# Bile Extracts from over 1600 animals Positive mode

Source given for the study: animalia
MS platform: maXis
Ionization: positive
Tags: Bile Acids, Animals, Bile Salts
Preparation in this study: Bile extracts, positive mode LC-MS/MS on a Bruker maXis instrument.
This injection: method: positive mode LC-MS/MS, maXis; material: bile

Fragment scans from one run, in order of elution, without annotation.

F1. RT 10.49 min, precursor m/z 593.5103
mz & I (%) \\
593.503 & 100 \\
591.504 & 5 \\
591.431 & 4 \\
369.042 & 3 \\
340.354 & 4 \\
312.307 & 4 \\
283.271 & 3 \\
135.113 & 3 \\

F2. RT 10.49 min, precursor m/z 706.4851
mz & I (%) \\
706.490 & 22 \\
704.617 & 100 \\
704.517 & 25 \\
703.556 & 18 \\
703.518 & 19 \\
703.461 & 5 \\
703.355 & 6 \\
638.525 & 5 \\
437.174 & 5 \\
390.252 & 5 \\
362.924 & 7 \\
305.252 & 5 \\
300.983 & 5 \\
227.953 & 6 \\
226.946 & 8 \\
184.985 & 6 \\
184.074 & 19 \\
171.097 & 5 \\
135.006 & 5 \\

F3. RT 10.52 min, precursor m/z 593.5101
mz & I (%) \\
593.505 & 100 \\
340.366 & 3 \\
312.319 & 3 \\
158.967 & 2 \\

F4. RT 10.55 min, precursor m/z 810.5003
mz & I (%) \\
810.501 & 100 \\
679.568 & 6 \\
678.612 & 14 \\
674.614 & 8 \\
627.535 & 6 \\
625.538 & 6 \\
548.510 & 5 \\
533.483 & 6 \\
529.250 & 10 \\
528.248 & 11 \\
506.269 & 8 \\
463.223 & 8 \\
463.171 & 18 \\
350.220 & 6 \\
349.203 & 13 \\
336.922 & 6 \\
327.224 & 8 \\
264.267 & 10 \\
185.988 & 18 \\
167.983 & 18 \\
146.981 & 7 \\
135.001 & 9 \\

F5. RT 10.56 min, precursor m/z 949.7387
mz & I (%) \\
886.436 & 11 \\
883.775 & 21 \\
882.756 & 53 \\
882.670 & 11 \\
881.753 & 100 \\
881.604 & 10 \\
881.554 & 6 \\
881.474 & 5 \\
811.492 & 18 \\
810.501 & 26 \\
810.411 & 6 \\
678.568 & 5 \\
625.514 & 5 \\
600.515 & 5 \\
599.472 & 5 \\
577.502 & 5 \\
528.210 & 5 \\
331.075 & 5 \\
294.933 & 5 \\
226.950 & 27 \\
167.993 & 5 \\
158.965 & 12 \\

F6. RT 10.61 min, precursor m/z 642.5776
mz & I (%) \\
642.574 & 100 \\
640.567 & 7 \\
639.556 & 9 \\
336.331 & 6 \\
303.152 & 5 \\
219.064 & 5 \\

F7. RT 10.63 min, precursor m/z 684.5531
mz & I (%) \\
682.593 & 3 \\
681.562 & 8 \\
681.361 & 3 \\
621.563 & 3 \\
619.529 & 5 \\
618.579 & 6 \\
618.507 & 11 \\
618.428 & 3 \\
618.341 & 3 \\
617.566 & 37 \\
617.510 & 25 \\
617.386 & 3 \\
617.326 & 4 \\
616.567 & 100 \\
616.494 & 18 \\
616.413 & 6 \\
614.525 & 3 \\
300.288 & 5 \\
282.286 & 3 \\

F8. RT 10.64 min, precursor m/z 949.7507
mz & I (%) \\
884.787 & 4 \\
884.744 & 5 \\
883.786 & 20 \\
883.752 & 16 \\
882.766 & 53 \\
881.763 & 100 \\
881.646 & 22 \\
881.575 & 7 \\
881.509 & 7 \\
812.518 & 6 \\
811.510 & 8 \\
811.457 & 5 \\
810.505 & 20 \\
810.453 & 6 \\
789.537 & 7 \\
625.497 & 7 \\
604.537 & 6 \\
600.512 & 5 \\
599.495 & 12 \\
351.209 & 4 \\
226.947 & 10 \\
216.924 & 5 \\

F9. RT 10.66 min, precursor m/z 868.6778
mz & I (%) \\
868.675 & 100 \\
866.666 & 5 \\
625.531 & 5 \\
411.348 & 4 \\
362.928 & 7 \\
226.961 & 5 \\
158.967 & 7 \\
146.976 & 5 \\

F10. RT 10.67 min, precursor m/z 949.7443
mz & I (%) \\
884.777 & 7 \\
884.702 & 6 \\
883.753 & 18 \\
882.768 & 87 \\
881.752 & 100 \\
881.643 & 13 \\
881.554 & 12 \\
812.523 & 11 \\
811.684 & 7 \\
811.510 & 13 \\
811.474 & 9 \\
810.504 & 20 \\
810.445 & 7 \\
625.507 & 10 \\
603.542 & 11 \\
599.499 & 14 \\
577.508 & 17 \\
529.252 & 7 \\
294.922 & 6 \\
270.985 & 6 \\
226.949 & 15 \\
158.967 & 6 \\

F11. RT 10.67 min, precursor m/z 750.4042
mz & I (%) \\
747.584 & 9 \\
747.526 & 7 \\
712.368 & 8 \\
711.347 & 46 \\
711.272 & 11 \\
710.385 & 34 \\
710.317 & 12 \\
710.262 & 6 \\
709.380 & 100 \\
709.253 & 6 \\
693.323 & 7 \\
679.593 & 6 \\
678.599 & 7 \\
678.548 & 6 \\
618.569 & 6 \\
617.564 & 35 \\
617.518 & 25 \\
616.558 & 73 \\
616.406 & 6 \\
494.486 & 6 \\
270.980 & 6 \\
184.078 & 14 \\

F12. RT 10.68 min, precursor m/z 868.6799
mz & I (%) \\
868.682 & 100 \\
620.466 & 4 \\
619.505 & 4 \\
226.943 & 7 \\
158.965 & 7 \\

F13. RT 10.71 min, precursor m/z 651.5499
mz & I (%) \\
651.551 & 100 \\
649.572 & 5 \\
649.509 & 4 \\
315.017 & 3 \\
308.897 & 2 \\
264.264 & 3 \\
226.950 & 4 \\
221.111 & 3 \\

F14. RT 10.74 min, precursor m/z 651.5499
mz & I (%) \\
651.553 & 100 \\
649.534 & 15 \\
648.532 & 6 \\
587.502 & 3 \\
330.982 & 3 \\
312.053 & 4 \\

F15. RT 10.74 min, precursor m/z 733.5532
mz & I (%) \\
733.555 & 100 \\
731.596 & 9 \\
691.512 & 6 \\
691.454 & 5 \\
669.569 & 8 \\
668.607 & 9 \\
668.563 & 11 \\
668.516 & 8 \\
545.400 & 4 \\
523.470 & 10 \\
506.343 & 8 \\
505.346 & 14 \\
492.328 & 4 \\
491.298 & 7 \\
478.305 & 10 \\
477.315 & 17 \\
375.889 & 4 \\
308.227 & 4 \\
225.220 & 6 \\
211.209 & 6 \\
211.094 & 63 \\
164.012 & 6 \\

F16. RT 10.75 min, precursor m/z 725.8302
mz & I (%) \\
687.442 & 4 \\
686.439 & 36 \\
686.366 & 6 \\
685.435 & 100 \\
685.325 & 5 \\
588.534 & 5 \\
574.416 & 5 \\
551.311 & 4 \\
542.498 & 4 \\
362.932 & 4 \\
184.065 & 6 \\
158.975 & 4 \\

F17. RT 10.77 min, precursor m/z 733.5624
mz & I (%) \\
733.560 & 100 \\
669.604 & 5 \\
669.541 & 5 \\
668.599 & 7 \\
668.558 & 6 \\
668.506 & 5 \\
524.474 & 6 \\
523.473 & 5 \\
506.352 & 5 \\
505.354 & 15 \\
491.334 & 9 \\
478.301 & 5 \\
477.303 & 9 \\
414.287 & 5 \\
226.948 & 7 \\
212.071 & 5 \\
211.092 & 44 \\
184.068 & 5 \\
147.073 & 4 \\
129.054 & 7 \\
121.101 & 5 \\
109.106 & 11 \\

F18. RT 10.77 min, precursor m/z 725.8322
mz & I (%) \\
725.841 & 7 \\
723.604 & 7 \\
723.534 & 7 \\
687.466 & 9 \\
687.423 & 9 \\
686.436 & 56 \\
686.388 & 19 \\
686.277 & 9 \\
686.203 & 5 \\
685.431 & 100 \\
685.308 & 6 \\
685.223 & 6 \\
666.451 & 6 \\
659.517 & 7 \\
657.568 & 6 \\
542.471 & 9 \\
463.184 & 5 \\
420.881 & 5 \\
387.260 & 5 \\

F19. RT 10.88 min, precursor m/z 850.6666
mz & I (%) \\
850.672 & 100 \\
785.482 & 10 \\
784.485 & 20 \\
784.418 & 8 \\
669.470 & 7 \\
571.483 & 5 \\
438.420 & 6 \\
206.066 & 5 \\
158.960 & 5 \\

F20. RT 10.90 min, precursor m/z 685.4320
mz & I (%) \\
685.433 & 100 \\
682.583 & 5 \\
620.523 & 6 \\
619.530 & 29 \\
617.563 & 6 \\
617.516 & 8 \\
616.559 & 12 \\
299.062 & 5 \\
226.951 & 7 \\

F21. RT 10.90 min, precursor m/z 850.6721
mz & I (%) \\
850.676 & 100 \\
785.439 & 5 \\
784.499 & 13 \\
784.441 & 7 \\
718.599 & 10 \\
577.500 & 5 \\
282.279 & 5 \\
158.969 & 8 \\

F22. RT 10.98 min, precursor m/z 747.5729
mz & I (%) \\
747.569 & 100 \\
745.575 & 5 \\
688.620 & 6 \\
559.478 & 7 \\
559.446 & 6 \\
537.487 & 7 \\
537.449 & 5 \\
519.366 & 19 \\
505.352 & 15 \\
492.332 & 8 \\
491.333 & 18 \\
477.325 & 7 \\
449.281 & 6 \\
253.142 & 5 \\
225.112 & 9 \\
225.085 & 8 \\
213.104 & 7 \\
212.089 & 6 \\
211.091 & 34 \\
207.213 & 5 \\
172.978 & 5 \\
135.002 & 7 \\

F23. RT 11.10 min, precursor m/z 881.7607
mz & I (%) \\
881.756 & 100 \\
860.303 & 5 \\
812.517 & 7 \\
811.505 & 16 \\
811.419 & 6 \\
810.521 & 15 \\
810.481 & 12 \\
626.517 & 9 \\
625.561 & 7 \\
625.507 & 12 \\
604.528 & 11 \\
603.555 & 5 \\
600.495 & 7 \\
599.498 & 20 \\
599.464 & 9 \\
597.477 & 5 \\
579.516 & 5 \\
578.532 & 6 \\
577.506 & 13 \\
270.974 & 5 \\

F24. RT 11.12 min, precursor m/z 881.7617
mz & I (%) \\
881.760 & 100 \\
812.506 & 10 \\
811.498 & 17 \\
810.490 & 13 \\
776.536 & 4 \\
626.542 & 10 \\
625.511 & 7 \\
625.468 & 5 \\
603.553 & 5 \\
603.450 & 5 \\
600.498 & 8 \\
599.499 & 19 \\
578.523 & 6 \\
577.510 & 12 \\
465.174 & 5 \\
265.258 & 7 \\
248.245 & 8 \\
239.225 & 4 \\

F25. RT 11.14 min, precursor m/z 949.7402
mz & I (%) \\
884.720 & 5 \\
883.761 & 23 \\
883.718 & 18 \\
882.764 & 54 \\
882.623 & 5 \\
882.547 & 6 \\
881.759 & 100 \\
881.527 & 5 \\
811.517 & 10 \\
811.374 & 4 \\
810.502 & 8 \\
810.380 & 4 \\
626.507 & 5 \\
625.517 & 10 \\
625.438 & 5 \\
603.531 & 8 \\
599.507 & 15 \\
578.528 & 5 \\
578.488 & 5 \\
578.423 & 4 \\
577.522 & 10 \\
226.955 & 5 \\

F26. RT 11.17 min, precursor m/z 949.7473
mz & I (%) \\
884.740 & 5 \\
883.767 & 29 \\
883.665 & 6 \\
883.575 & 5 \\
882.760 & 60 \\
882.634 & 6 \\
881.749 & 100 \\
881.576 & 5 \\
881.499 & 5 \\
881.371 & 3 \\
811.530 & 4 \\
810.500 & 14 \\
626.518 & 5 \\
625.505 & 11 \\
600.490 & 7 \\
599.495 & 15 \\
579.521 & 3 \\
579.474 & 4 \\
578.529 & 7 \\
577.524 & 10 \\
265.258 & 5 \\
146.984 & 4 \\

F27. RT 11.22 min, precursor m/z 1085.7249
mz & I (%) \\
1016.734 & 5 \\
882.719 & 9 \\
881.770 & 10 \\
811.495 & 9 \\
811.403 & 4 \\
810.496 & 6 \\
227.959 & 6 \\
226.949 & 100 \\
226.914 & 16 \\
158.964 & 47 \\
158.937 & 10 \\
158.918 & 6 \\
125.057 & 4 \\

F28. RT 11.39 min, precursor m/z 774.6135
mz & I (%) \\
774.616 & 6 \\
771.626 & 6 \\
708.628 & 8 \\
707.640 & 37 \\
706.632 & 100 \\
706.413 & 5 \\
704.667 & 5 \\
703.652 & 6 \\
591.474 & 5 \\
515.348 & 4 \\
301.206 & 4 \\
253.142 & 9 \\
239.135 & 6 \\
226.954 & 12 \\
222.115 & 5 \\
158.965 & 5 \\
114.055 & 4 \\

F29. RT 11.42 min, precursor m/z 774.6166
mz & I (%) \\
729.599 & 5 \\
728.622 & 9 \\
728.587 & 6 \\
709.648 & 10 \\
708.611 & 14 \\
707.629 & 56 \\
707.521 & 14 \\
707.432 & 5 \\
706.625 & 100 \\
706.498 & 14 \\
706.374 & 6 \\
706.344 & 6 \\
704.636 & 8 \\
522.527 & 5 \\
479.291 & 5 \\
283.252 & 5 \\
255.145 & 5 \\
111.121 & 4 \\

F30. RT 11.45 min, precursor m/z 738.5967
mz & I (%) \\
674.605 & 6 \\
672.611 & 14 \\
672.531 & 3 \\
671.611 & 53 \\
671.511 & 6 \\
671.465 & 4 \\
671.412 & 3 \\
670.611 & 100 \\
670.464 & 4 \\
599.502 & 3 \\
313.271 & 3 \\

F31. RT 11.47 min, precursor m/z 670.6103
mz & I (%) \\
670.609 & 100 \\
652.588 & 1 \\

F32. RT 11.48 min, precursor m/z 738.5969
mz & I (%) \\
674.619 & 4 \\
674.565 & 2 \\
673.618 & 2 \\
672.612 & 17 \\
672.507 & 3 \\
671.616 & 62 \\
670.609 & 100 \\
670.377 & 2 \\
599.471 & 3 \\

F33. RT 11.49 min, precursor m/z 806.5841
mz & I (%) \\
749.507 & 3 \\
674.623 & 4 \\
674.532 & 3 \\
673.622 & 3 \\
672.617 & 18 \\
672.361 & 3 \\
671.617 & 67 \\
671.435 & 4 \\
670.610 & 100 \\
670.529 & 24 \\
463.225 & 3 \\
328.225 & 4 \\
327.232 & 3 \\
186.001 & 4 \\
184.079 & 3 \\
146.979 & 3 \\

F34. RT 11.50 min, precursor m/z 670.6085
mz & I (%) \\
670.608 & 100 \\
652.593 & 1 \\

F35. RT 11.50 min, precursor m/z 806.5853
mz & I (%) \\
674.596 & 3 \\
674.523 & 2 \\
672.618 & 20 \\
671.608 & 45 \\
671.441 & 3 \\
670.606 & 100 \\
670.454 & 6 \\
627.539 & 2 \\
463.241 & 3 \\
421.214 & 3 \\
416.221 & 2 \\
176.993 & 2 \\
167.979 & 3 \\
154.991 & 3 \\
146.978 & 3 \\

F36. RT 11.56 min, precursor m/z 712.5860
mz & I (%) \\
712.592 & 4 \\
647.596 & 7 \\
647.525 & 4 \\
646.598 & 15 \\
646.552 & 4 \\
645.600 & 50 \\
645.550 & 16 \\
645.498 & 7 \\
645.396 & 5 \\
644.589 & 100 \\
644.155 & 4 \\

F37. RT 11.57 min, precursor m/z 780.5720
mz & I (%) \\
714.578 & 5 \\
671.650 & 5 \\
646.599 & 11 \\
645.598 & 33 \\
645.482 & 4 \\
645.436 & 4 \\
644.594 & 100 \\
644.500 & 13 \\
644.412 & 4 \\
579.501 & 4 \\
184.071 & 5 \\
134.998 & 5 \\

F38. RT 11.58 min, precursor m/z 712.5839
mz & I (%) \\
646.607 & 16 \\
646.550 & 4 \\
645.599 & 48 \\
645.501 & 7 \\
645.450 & 4 \\
644.597 & 100 \\
644.402 & 6 \\
573.470 & 4 \\

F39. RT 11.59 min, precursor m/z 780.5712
mz & I (%) \\
777.616 & 8 \\
776.618 & 5 \\
715.514 & 5 \\
708.601 & 6 \\
646.577 & 11 \\
645.616 & 29 \\
644.599 & 100 \\
644.547 & 44 \\
253.143 & 6 \\
184.073 & 24 \\

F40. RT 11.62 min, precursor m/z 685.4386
mz & I (%) \\
685.431 & 100 \\
683.592 & 6 \\
682.560 & 7 \\
621.496 & 10 \\
599.483 & 6 \\
577.515 & 9 \\
431.304 & 6 \\
409.324 & 6 \\
405.284 & 6 \\
383.316 & 11 \\
274.999 & 5 \\

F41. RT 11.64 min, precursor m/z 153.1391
mz & I (%) \\
153.140 & 100 \\
125.099 & 5 \\
124.086 & 5 \\
118.031 & 4 \\
112.090 & 7 \\
111.093 & 16 \\
108.075 & 4 \\
96.080 & 8 \\

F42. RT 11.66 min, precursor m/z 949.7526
mz & I (%) \\
884.773 & 7 \\
884.701 & 6 \\
883.750 & 30 \\
883.633 & 5 \\
882.766 & 61 \\
882.623 & 10 \\
881.761 & 100 \\
881.641 & 16 \\
811.517 & 8 \\
810.507 & 21 \\
671.345 & 5 \\
625.517 & 13 \\
625.463 & 7 \\
603.536 & 8 \\
601.496 & 7 \\
600.494 & 6 \\
599.499 & 9 \\
578.535 & 8 \\
577.526 & 8 \\
270.980 & 5 \\
243.172 & 5 \\
226.942 & 15 \\

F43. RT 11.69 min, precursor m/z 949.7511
mz & I (%) \\
883.758 & 28 \\
883.680 & 15 \\
882.746 & 73 \\
882.572 & 5 \\
881.758 & 100 \\
881.565 & 8 \\
811.501 & 15 \\
810.505 & 9 \\
627.533 & 6 \\
625.508 & 12 \\
603.524 & 4 \\
603.480 & 6 \\
600.513 & 4 \\
599.477 & 13 \\
597.495 & 5 \\
577.512 & 9 \\
300.041 & 4 \\
299.189 & 6 \\
270.976 & 7 \\
226.947 & 15 \\
158.963 & 6 \\

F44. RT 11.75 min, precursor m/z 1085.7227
mz & I (%) \\
1016.716 & 6 \\
882.726 & 6 \\
881.743 & 12 \\
811.509 & 4 \\
810.492 & 4 \\
518.983 & 4 \\
338.965 & 4 \\
294.914 & 4 \\
228.899 & 4 \\
226.951 & 100 \\
158.963 & 70 \\

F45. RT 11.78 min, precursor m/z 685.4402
mz & I (%) \\
685.434 & 100 \\
245.946 & 5 \\
109.103 & 5 \\

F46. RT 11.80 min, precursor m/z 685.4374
mz & I (%) \\
685.428 & 100 \\
485.111 & 6 \\
417.065 & 5 \\
358.964 & 6 \\
158.963 & 6 \\

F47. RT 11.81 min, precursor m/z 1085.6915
mz & I (%) \\
1013.653 & 4 \\
882.762 & 5 \\
881.755 & 8 \\
811.498 & 11 \\
810.506 & 6 \\
270.987 & 5 \\
268.966 & 4 \\
247.240 & 5 \\
226.950 & 100 \\
226.893 & 5 \\
158.963 & 67 \\
135.005 & 5 \\

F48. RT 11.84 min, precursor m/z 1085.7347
mz & I (%) \\
1038.711 & 4 \\
882.766 & 3 \\
882.712 & 4 \\
881.773 & 6 \\
881.722 & 4 \\
810.525 & 7 \\
231.039 & 4 \\
227.956 & 6 \\
226.951 & 100 \\
226.910 & 11 \\
224.939 & 3 \\
185.994 & 3 \\
158.965 & 35 \\

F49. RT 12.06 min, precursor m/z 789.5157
mz & I (%) \\
789.521 & 21 \\
746.482 & 24 \\
745.448 & 29 \\
745.409 & 16 \\
721.669 & 19 \\
721.605 & 16 \\
720.652 & 22 \\
649.513 & 14 \\
648.507 & 61 \\
648.463 & 24 \\
647.502 & 94 \\
647.430 & 29 \\
626.530 & 13 \\
626.495 & 12 \\
625.536 & 27 \\
464.227 & 16 \\
463.230 & 15 \\
339.278 & 17 \\
226.951 & 12 \\
184.074 & 23 \\
164.008 & 100 \\
120.968 & 44 \\

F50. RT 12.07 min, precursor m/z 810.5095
mz & I (%) \\
810.508 & 100 \\
808.468 & 6 \\
673.629 & 5 \\
672.615 & 8 \\
555.504 & 7 \\
528.239 & 13 \\
528.187 & 6 \\
506.255 & 10 \\
464.228 & 7 \\
463.220 & 11 \\
441.232 & 9 \\
350.207 & 6 \\
349.208 & 24 \\
336.933 & 7 \\
327.241 & 12 \\
226.954 & 8 \\
185.992 & 33 \\
167.984 & 22 \\
146.979 & 8 \\
146.949 & 7 \\
134.997 & 8 \\
124.929 & 6 \\

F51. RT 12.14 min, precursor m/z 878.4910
mz & I (%) \\
813.518 & 7 \\
813.475 & 5 \\
812.511 & 24 \\
811.503 & 40 \\
811.422 & 12 \\
811.371 & 6 \\
810.505 & 100 \\
767.465 & 4 \\
625.514 & 6 \\
603.533 & 7 \\
577.513 & 5 \\
528.249 & 6 \\
463.234 & 7 \\
463.212 & 7 \\
441.250 & 5 \\
336.920 & 6 \\
270.975 & 9 \\
226.957 & 5 \\
200.955 & 10 \\
185.989 & 5 \\
167.974 & 5 \\
146.979 & 6 \\

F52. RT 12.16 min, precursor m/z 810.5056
mz & I (%) \\
810.501 & 100 \\
767.468 & 5 \\
767.433 & 4 \\
529.250 & 4 \\
528.246 & 13 \\
506.253 & 11 \\
485.210 & 3 \\
464.226 & 4 \\
463.221 & 11 \\
441.235 & 9 \\
350.207 & 4 \\
349.211 & 18 \\
336.922 & 4 \\
327.225 & 9 \\
270.978 & 4 \\
226.952 & 4 \\
207.018 & 4 \\
200.953 & 9 \\
185.987 & 16 \\
184.072 & 9 \\
167.981 & 22 \\
146.982 & 5 \\

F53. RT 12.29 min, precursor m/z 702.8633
mz & I (%) \\
430.911 & 3 \\
362.923 & 10 \\
294.937 & 3 \\
227.958 & 3 \\
226.951 & 100 \\
185.079 & 2 \\
184.072 & 33 \\
158.964 & 17 \\

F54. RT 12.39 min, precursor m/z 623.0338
mz & I (%) \\
623.031 & 86 \\
558.015 & 34 \\
541.011 & 9 \\
540.005 & 100 \\
539.898 & 9 \\
478.968 & 6 \\
477.989 & 39 \\
475.994 & 25 \\
457.978 & 7 \\
456.994 & 6 \\
455.981 & 20 \\
415.975 & 26 \\
413.979 & 20 \\
393.969 & 27 \\
373.963 & 8 \\
371.968 & 7 \\
352.942 & 7 \\
351.955 & 10 \\
349.964 & 7 \\
331.956 & 10 \\
291.939 & 8 \\
289.938 & 7 \\

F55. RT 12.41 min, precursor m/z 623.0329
mz & I (%) \\
623.032 & 98 \\
558.014 & 37 \\
541.005 & 9 \\
540.006 & 100 \\
539.910 & 10 \\
478.973 & 7 \\
477.989 & 38 \\
475.990 & 27 \\
457.974 & 12 \\
455.987 & 30 \\
415.973 & 18 \\
414.962 & 7 \\
413.973 & 26 \\
393.965 & 23 \\
351.957 & 10 \\
333.947 & 7 \\
331.951 & 18 \\
289.947 & 7 \\
287.946 & 7 \\
269.933 & 6 \\
204.978 & 7 \\
125.993 & 7 \\

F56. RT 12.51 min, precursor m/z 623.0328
mz & I (%) \\
623.033 & 90 \\
559.022 & 7 \\
558.017 & 41 \\
541.007 & 13 \\
540.006 & 100 \\
478.984 & 5 \\
477.990 & 33 \\
475.992 & 21 \\
457.984 & 8 \\
455.984 & 23 \\
415.973 & 14 \\
413.977 & 18 \\
395.965 & 5 \\
393.970 & 27 \\
393.917 & 7 \\
373.964 & 5 \\
353.959 & 8 \\
351.960 & 10 \\
331.953 & 10 \\
290.928 & 5 \\
289.946 & 7 \\
287.948 & 5 \\

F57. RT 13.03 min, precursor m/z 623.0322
mz & I (%) \\
623.031 & 84 \\
559.013 & 5 \\
558.016 & 32 \\
541.007 & 10 \\
540.006 & 100 \\
478.993 & 6 \\
477.989 & 42 \\
475.989 & 21 \\
457.984 & 6 \\
455.986 & 20 \\
415.971 & 15 \\
413.977 & 15 \\
395.966 & 5 \\
393.970 & 21 \\
353.955 & 5 \\
351.959 & 10 \\
331.954 & 10 \\
291.936 & 5 \\
289.944 & 7 \\
287.945 & 5 \\
245.938 & 5 \\
125.993 & 4 \\

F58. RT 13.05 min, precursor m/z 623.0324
mz & I (%) \\
623.032 & 90 \\
558.018 & 32 \\
541.010 & 11 \\
540.007 & 100 \\
478.983 & 6 \\
477.989 & 41 \\
475.990 & 26 \\
457.980 & 6 \\
455.985 & 21 \\
415.973 & 16 \\
413.975 & 16 \\
395.967 & 5 \\
393.972 & 24 \\
353.954 & 5 \\
351.960 & 11 \\
333.949 & 5 \\
331.954 & 14 \\
329.962 & 5 \\
289.941 & 9 \\
287.948 & 5 \\
269.938 & 6 \\
204.976 & 5 \\

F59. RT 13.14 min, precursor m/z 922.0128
mz & I (%) \\
922.015 & 100 \\
301.142 & 11 \\
301.101 & 4 \\
257.063 & 4 \\

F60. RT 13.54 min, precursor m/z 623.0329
mz & I (%) \\
623.034 & 90 \\
559.017 & 4 \\
558.018 & 30 \\
541.010 & 13 \\
540.006 & 100 \\
478.983 & 5 \\
477.990 & 41 \\
475.990 & 21 \\
457.985 & 7 \\
455.988 & 22 \\
415.971 & 15 \\
413.971 & 12 \\
393.968 & 21 \\
353.954 & 5 \\
351.961 & 11 \\
331.950 & 11 \\
311.948 & 4 \\
291.938 & 6 \\
290.929 & 5 \\
289.942 & 7 \\
269.937 & 5 \\
125.990 & 4 \\

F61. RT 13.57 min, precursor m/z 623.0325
mz & I (%) \\
623.033 & 84 \\
559.018 & 5 \\
558.017 & 34 \\
541.010 & 12 \\
540.005 & 100 \\
477.989 & 37 \\
475.992 & 23 \\
457.988 & 8 \\
455.986 & 20 \\
415.971 & 15 \\
413.974 & 15 \\
395.952 & 4 \\
393.970 & 25 \\
391.976 & 4 \\
351.958 & 8 \\
331.953 & 15 \\
311.949 & 6 \\
291.943 & 5 \\
290.927 & 6 \\
289.941 & 7 \\
287.945 & 6 \\
269.936 & 5 \\

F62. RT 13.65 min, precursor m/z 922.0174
mz & I (%) \\
922.016 & 100 \\
789.982 & 8 \\
581.913 & 3 \\
301.135 & 6 \\
158.971 & 4 \\
135.001 & 4 \\
